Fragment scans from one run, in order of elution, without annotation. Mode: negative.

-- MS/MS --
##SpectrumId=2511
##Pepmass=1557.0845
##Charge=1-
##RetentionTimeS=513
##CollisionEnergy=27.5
m/z	height (%)
255.2336	100
227.2020	38
688.5430	35
1499.9506	33
1553.0760	30
429.2740	28
345.5746	25
327.2325	25
499.8997	24
337.6844	23
385.8994	22
254.0300	21
181.6595	19
168.0435	18
171.2547	16
173.6472	15
143.0197	15

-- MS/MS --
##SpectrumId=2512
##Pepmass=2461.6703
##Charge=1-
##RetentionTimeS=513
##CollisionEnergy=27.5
m/z	height (%)
327.2313	100
1407.7441	68
722.6100	56
1472.2050	56
619.2607	54
574.3191	52
170.4482	39
200.8613	31

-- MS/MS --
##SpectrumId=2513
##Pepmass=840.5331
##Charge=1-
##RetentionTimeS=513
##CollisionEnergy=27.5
m/z	height (%)
91.9738	100
255.2334	30
327.2338	23
283.2424	18
316.0851	9
166.1386	8
64.0221	7

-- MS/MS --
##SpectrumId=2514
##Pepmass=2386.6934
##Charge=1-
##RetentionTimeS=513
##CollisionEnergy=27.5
m/z	height (%)
687.5418	100
688.5457	54
1949.2498	23
1041.0831	21
1083.4070	19
168.0445	18
338.4468	18
414.8778	17
274.7068	14
200.7374	14
184.1729	12

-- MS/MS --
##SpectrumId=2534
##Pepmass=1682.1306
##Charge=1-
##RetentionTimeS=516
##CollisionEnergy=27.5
m/z	height (%)
327.2331	100
281.2494	51
255.2318	51
283.2435	43
1324.8226	38
1517.8125	32
594.8986	31
732.0886	29
328.2346	29
752.2967	28
147.5938	22
229.1961	22
199.1315	20
137.6274	18
189.5948	17
163.7516	17
118.6903	14

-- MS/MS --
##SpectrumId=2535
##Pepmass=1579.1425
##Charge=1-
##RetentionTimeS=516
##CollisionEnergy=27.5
m/z	height (%)
687.5469	100
327.2340	10
772.1153	9
297.1846	7
168.0439	7
209.8333	6
145.0168	6
196.5105	5
127.8821	5
215.1146	5
171.0046	5

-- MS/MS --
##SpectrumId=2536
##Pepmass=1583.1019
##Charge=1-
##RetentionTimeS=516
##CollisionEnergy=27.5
m/z	height (%)
281.2495	100
255.2325	56
1158.2383	55
227.2036	52
781.6728	51
469.1225	47
316.0979	44
240.3530	42
307.8423	36
115.9282	27
112.9862	26
144.8148	26
115.7298	21

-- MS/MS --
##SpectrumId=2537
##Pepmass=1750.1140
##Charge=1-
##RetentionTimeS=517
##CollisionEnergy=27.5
m/z	height (%)
722.6268	100
575.4395	75
324.9217	68
353.4907	63
257.6300	59
249.5567	55
230.8421	52
156.9314	45
148.5909	43
136.4506	41

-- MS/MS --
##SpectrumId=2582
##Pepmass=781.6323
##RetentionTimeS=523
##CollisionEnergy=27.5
m/z	height (%)
721.6111	100
168.0443	45
91.9779	19
78.9595	12
481.1013	7
221.0367	6

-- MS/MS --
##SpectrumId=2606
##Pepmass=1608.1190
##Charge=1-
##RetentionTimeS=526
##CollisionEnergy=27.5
m/z	height (%)
303.2331	100
255.2333	39
766.5400	34
480.3095	10
259.2433	7
224.0698	2
168.0437	2
462.2989	2

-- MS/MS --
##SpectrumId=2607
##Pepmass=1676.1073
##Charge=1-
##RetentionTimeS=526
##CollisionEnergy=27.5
m/z	height (%)
303.2327	100
255.2339	34
766.5369	31
736.6031	26
604.1097	23
372.3328	23
320.8800	23
315.4720	22
248.2090	19
167.5495	16

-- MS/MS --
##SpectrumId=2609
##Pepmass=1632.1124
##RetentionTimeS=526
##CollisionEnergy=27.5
m/z	height (%)
303.2330	100
327.2309	66
255.2332	49
790.5386	38
435.6476	31
1046.9421	30
977.4177	29
1122.3356	29
310.7610	26
279.3391	22
215.8188	20
189.4213	20
144.8612	16

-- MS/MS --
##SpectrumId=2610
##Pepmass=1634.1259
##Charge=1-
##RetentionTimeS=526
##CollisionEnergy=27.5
m/z	height (%)
303.2333	100
255.2340	25
766.5380	20
281.2465	19
792.5549	17
1599.8521	12
279.2329	11
536.8787	9
315.0720	9
262.4167	9
387.1610	9
397.2526	8
337.3299	8
259.2436	8
236.1756	7
193.6786	7
233.6656	7
270.3293	7
233.1772	7
139.4196	7
180.2652	7
173.9518	7
198.7012	7
131.4203	6
160.6306	6
171.2013	6
140.5991	6
140.9657	5
122.9207	5

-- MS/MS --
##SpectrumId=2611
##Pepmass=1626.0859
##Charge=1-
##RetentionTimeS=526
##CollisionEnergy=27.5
m/z	height (%)
112.9866	100
283.9523	48
134.1328	30
112.1005	29

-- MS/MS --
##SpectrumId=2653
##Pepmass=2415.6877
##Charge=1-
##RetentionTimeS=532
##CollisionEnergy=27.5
m/z	height (%)
303.2329	100
255.2332	29
766.5419	27
792.5587	16
281.2487	14
304.2366	9
259.2429	7
480.3083	6
506.3219	6
767.5486	5
2124.4983	4
2078.5073	4
647.1598	4
357.8864	3
380.3115	3
321.8567	3

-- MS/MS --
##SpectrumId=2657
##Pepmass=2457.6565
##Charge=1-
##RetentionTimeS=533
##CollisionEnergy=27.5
m/z	height (%)
303.2326	100
255.2334	62
766.5446	52
1826.6858	45
223.7473	21

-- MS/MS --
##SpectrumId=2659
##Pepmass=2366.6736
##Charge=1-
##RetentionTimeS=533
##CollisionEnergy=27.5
m/z	height (%)
303.2320	100
281.2488	58
766.5400	54
255.2316	40
742.5496	32
2186.8987	32
707.4001	27
1236.2098	23
1145.1150	23
967.5541	22
2185.0984	22
440.2503	22
1146.0557	21
253.2163	19
650.7721	19
353.9301	17
273.0693	16
290.6425	15
249.0980	15

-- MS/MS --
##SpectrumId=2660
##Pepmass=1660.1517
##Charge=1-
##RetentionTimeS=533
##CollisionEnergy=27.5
m/z	height (%)
303.2326	100
281.2498	54
792.5547	33
1586.3420	16
1590.2441	16
1253.1522	15
557.4911	14
188.8205	11
257.7446	10
264.2660	10
219.2061	9
167.4714	8
117.9070	7

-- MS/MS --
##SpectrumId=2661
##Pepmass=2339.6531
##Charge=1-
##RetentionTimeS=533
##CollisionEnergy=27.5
m/z	height (%)
1193.7415	100
865.2627	76
255.2332	74
253.2191	66
303.2328	65
245.3163	60
266.6008	60
319.5970	60
257.2345	57
196.1167	53
171.1420	50
169.6671	48

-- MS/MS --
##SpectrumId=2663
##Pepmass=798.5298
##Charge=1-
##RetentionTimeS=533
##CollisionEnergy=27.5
m/z	height (%)
279.2329	100
281.2490	50
91.9743	39
443.7459	5
333.1800	5

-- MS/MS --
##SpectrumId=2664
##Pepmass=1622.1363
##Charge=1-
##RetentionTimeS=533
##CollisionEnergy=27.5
m/z	height (%)
303.2339	100
767.5553	42
924.8874	34
255.2331	33
228.1892	24
127.8362	23
120.9392	16

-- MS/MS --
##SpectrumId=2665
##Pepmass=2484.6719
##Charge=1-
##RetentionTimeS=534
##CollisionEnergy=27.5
m/z	height (%)
303.2303	100
1265.5436	99
1026.4413	99
1719.9001	88
585.9681	78
250.1642	54

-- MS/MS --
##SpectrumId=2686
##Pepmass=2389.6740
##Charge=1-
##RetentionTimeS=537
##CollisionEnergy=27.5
m/z	height (%)
303.2332	100
766.5394	52
255.2325	31
480.3073	11
767.5388	9
1595.6158	8
304.2367	7
259.2430	6
338.6833	6
1128.0302	6
351.8051	5
329.6311	5
293.1032	5
279.4765	5
240.2040	4
180.3345	4

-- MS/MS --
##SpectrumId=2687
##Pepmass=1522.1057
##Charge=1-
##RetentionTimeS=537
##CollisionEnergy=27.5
m/z	height (%)
288.2925	100
740.5469	44
241.2173	37
469.2552	7
1257.0815	6
329.3603	6
624.7598	5
111.4660	5
160.2172	5

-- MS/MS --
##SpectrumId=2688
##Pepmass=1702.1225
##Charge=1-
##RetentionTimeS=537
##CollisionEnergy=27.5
m/z	height (%)
303.2343	100
1533.8154	57
747.8971	46
442.8420	43
243.7887	42
407.6958	41
198.5356	40
119.3016	24

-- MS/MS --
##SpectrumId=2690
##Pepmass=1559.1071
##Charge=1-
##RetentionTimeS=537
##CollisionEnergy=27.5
m/z	height (%)
303.2330	100
255.2343	75
253.2175	60
716.5233	36
616.1875	28
626.2919	28
169.7736	20

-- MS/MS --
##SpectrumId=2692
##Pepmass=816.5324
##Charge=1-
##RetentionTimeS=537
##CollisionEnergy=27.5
m/z	height (%)
303.2329	100
255.2329	72
279.2325	53
281.2474	37
91.9757	33
253.2164	11
476.7023	10
341.2556	9
503.0263	9
118.0074	9
306.1241	9
141.0806	8
68.0227	7

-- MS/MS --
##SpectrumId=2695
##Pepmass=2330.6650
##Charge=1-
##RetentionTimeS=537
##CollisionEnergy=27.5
m/z	height (%)
288.2931	100
740.5552	68
241.2170	49
741.5518	34
1980.5522	34
546.8448	28
507.2213	28
325.5369	23
212.4792	20
163.8035	16

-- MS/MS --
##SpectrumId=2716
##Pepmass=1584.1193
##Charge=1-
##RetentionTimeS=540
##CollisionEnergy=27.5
m/z	height (%)
279.2329	100
303.2328	90
255.2331	70
742.5399	35
766.5406	31
480.3102	16
259.2432	5
168.0436	5
462.2969	3
224.0698	2
255.2057	2
497.8758	1
483.5221	1
281.2489	1
742.4108	1
255.2607	1
205.1982	1

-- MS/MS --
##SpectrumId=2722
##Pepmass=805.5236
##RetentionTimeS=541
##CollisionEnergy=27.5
m/z	height (%)
280.2363	100
279.2329	72
281.2393	56
256.2365	32
255.2332	28
282.2419	16
257.2393	15
745.5472	9
168.0438	4
258.2423	4
482.3190	4
483.3188	3
91.9782	3
481.3127	3
327.2314	2
91.9718	2
224.0700	2
480.3089	2
169.0467	2
225.0729	1
78.9594	1
328.2361	1
743.5432	1
170.0485	1

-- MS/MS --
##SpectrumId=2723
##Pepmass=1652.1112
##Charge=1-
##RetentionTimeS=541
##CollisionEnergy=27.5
m/z	height (%)
450.2046	100
479.3769	92
370.7245	85
287.7097	84
236.8957	82
184.9134	80
158.2404	78
260.2271	72
146.9578	68

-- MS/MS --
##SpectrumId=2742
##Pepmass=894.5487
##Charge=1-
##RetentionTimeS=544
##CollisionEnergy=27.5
m/z	height (%)
91.9731	100
112.9873	73
420.3348	41
881.7440	34
156.9858	33
319.3261	32
173.1187	31
82.9030	29
81.9821	25

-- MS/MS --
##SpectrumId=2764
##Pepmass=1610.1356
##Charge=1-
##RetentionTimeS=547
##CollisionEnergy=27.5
m/z	height (%)
279.2327	100
303.2332	88
281.2490	44
255.2323	34
742.5402	22
304.2355	22
280.2367	21
792.5635	20
793.5621	15
259.2436	12
743.5423	12
282.2519	11
506.3284	9
910.6804	8
1233.7808	7
507.9183	6
168.0445	6
467.7374	6
316.8839	6
185.8065	5
190.0041	5
168.4725	4
152.4955	4
134.8312	4
126.4669	3
130.8300	3

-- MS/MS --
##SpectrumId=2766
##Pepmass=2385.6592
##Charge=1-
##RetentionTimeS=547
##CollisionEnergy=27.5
m/z	height (%)
279.2332	100
742.5388	37
255.2335	22
476.9630	19
383.8282	19
551.0090	17
376.4059	15
222.8200	14
171.3672	13
166.0275	11

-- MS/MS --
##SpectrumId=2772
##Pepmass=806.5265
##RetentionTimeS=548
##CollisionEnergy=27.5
m/z	height (%)
280.2364	100
281.2395	75
279.2331	58
256.2367	33
255.2332	30
282.2430	27
257.2391	25
329.2465	16
283.2452	16
327.2334	15
91.9773	13
746.5559	10
328.2368	9
258.2419	9
303.2334	8
285.2576	7
646.5081	6
664.3036	6
741.9129	5
745.5432	5
284.2476	5
520.8087	5
650.3257	5
496.3060	5
694.2096	5
578.7040	4
149.8062	4
142.8338	4
225.9797	4
65.8879	4

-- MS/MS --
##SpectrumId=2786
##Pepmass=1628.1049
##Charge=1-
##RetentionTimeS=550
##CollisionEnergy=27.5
m/z	height (%)
112.9872	100
279.2320	69
742.5359	24
255.2325	23
1465.9644	15
567.8694	13
272.1804	12
239.6846	10
173.3800	9

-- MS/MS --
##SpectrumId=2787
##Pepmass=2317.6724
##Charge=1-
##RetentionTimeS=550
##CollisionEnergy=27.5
m/z	height (%)
279.2331	100
742.5403	47
255.2334	32
743.5437	11
280.2365	7
480.3101	7
256.2363	2
168.0438	2
462.3025	1

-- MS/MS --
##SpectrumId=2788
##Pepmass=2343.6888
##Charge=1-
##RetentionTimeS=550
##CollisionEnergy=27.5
m/z	height (%)
279.2329	100
742.5399	33
255.2335	24
768.5560	15
281.2488	13
280.2357	8
743.5454	7
480.3107	4
506.3282	3
769.5602	2
742.6632	2
279.2060	2
168.0443	2
828.3444	2
1249.5132	1
304.2374	1
504.3115	1
590.7487	1
807.6523	1
224.0702	1
593.9828	1
486.7654	1
282.2536	1

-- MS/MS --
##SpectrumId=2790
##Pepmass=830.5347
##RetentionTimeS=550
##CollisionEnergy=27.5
m/z	height (%)
279.2329	100
280.2364	97
281.2445	56
282.2520	40
283.2555	14
327.2329	11
770.5600	10
168.0443	5
507.3267	4
508.3308	4
224.0696	3
91.9724	3
506.3259	2
91.9784	2
280.2691	2
78.9593	2
169.0471	1
280.2625	1
152.9963	1
769.5613	1
401.2467	1
188.2303	1

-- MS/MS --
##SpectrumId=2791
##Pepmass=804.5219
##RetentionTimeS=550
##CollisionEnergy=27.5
m/z	height (%)
280.2364	100
279.2330	96
281.2393	39
255.2331	36
256.2366	34
744.5433	11
257.2398	11
168.0444	5
481.3113	4
91.9761	3
480.3117	3
482.3141	2
224.0693	2
283.2426	2
327.2330	2
571.9191	1
78.9595	1
280.2692	1
458.9843	1

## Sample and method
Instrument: Thermo Q Exactive Orbitrap
Study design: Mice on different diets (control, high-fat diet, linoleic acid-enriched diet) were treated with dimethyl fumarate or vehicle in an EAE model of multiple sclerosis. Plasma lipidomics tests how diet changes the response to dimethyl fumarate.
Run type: pooled QC
Sample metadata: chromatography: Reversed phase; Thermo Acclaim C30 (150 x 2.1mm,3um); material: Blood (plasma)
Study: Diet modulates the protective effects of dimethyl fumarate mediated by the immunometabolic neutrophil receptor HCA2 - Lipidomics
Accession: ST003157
